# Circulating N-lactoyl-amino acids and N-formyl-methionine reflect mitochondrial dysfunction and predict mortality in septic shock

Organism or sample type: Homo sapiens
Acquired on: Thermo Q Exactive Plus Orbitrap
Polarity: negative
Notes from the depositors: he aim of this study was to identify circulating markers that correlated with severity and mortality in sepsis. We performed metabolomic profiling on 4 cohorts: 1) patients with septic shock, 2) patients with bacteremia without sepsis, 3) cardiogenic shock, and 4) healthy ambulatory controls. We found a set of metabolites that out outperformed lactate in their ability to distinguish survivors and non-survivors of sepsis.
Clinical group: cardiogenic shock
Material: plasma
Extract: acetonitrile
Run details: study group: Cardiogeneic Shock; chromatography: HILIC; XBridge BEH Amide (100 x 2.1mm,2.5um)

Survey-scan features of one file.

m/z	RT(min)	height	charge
260.918	15.13	4.3e4	-
98.025	15.16	3.9e5	-
276.932	15.16	2.0e5	-
176.984	15.16	9.2e4	-
235.954	15.18	2.0e5	-
204.971	15.18	9.5e4	-
182.989	15.18	9.0e4	-
275.936	15.18	5.6e4	-
313.079	15.18	4.9e4	-
144.976	15.24	4.6e4	-
311.169	15.27	1.7e5	1
325.185	15.27	1.5e5	1
339.200	15.27	9.6e4	1
265.148	15.27	7.5e4	-
194.940	15.27	6.1e4	-
297.153	15.27	5.2e4	-
114.936	15.29	1.1e5	-
239.060	15.31	1.0e5	-
164.978	15.31	4.6e4	-
91.030	15.33	4.2e5	-
222.991	15.33	8.7e4	-
135.971	15.33	7.3e4	-
139.976	15.33	5.6e4	-
116.934	15.33	4.7e4	-
159.010	15.35	1.1e5	-
116.960	15.38	7.1e4	-
298.914	15.38	5.4e4	-
120.017	15.38	5.3e4	-
188.940	15.38	5.0e4	-
100.986	15.40	2.8e5	-
112.986	15.40	2.3e5	-
134.973	15.40	1.2e5	-
116.973	15.40	1.1e5	-
230.013	15.40	7.6e4	-
80.012	15.40	7.0e4	-
204.913	15.40	6.0e4	-
84.029	15.40	4.3e4	-
85.005	15.42	9.0e5	-
93.010	15.42	2.8e5	-
191.108	15.42	9.1e4	-
74.962	15.42	5.2e4	-
329.001	15.42	5.0e4	-
330.919	15.42	4.8e4	-
215.033	15.42	4.8e4	-
98.949	15.42	4.6e4	-
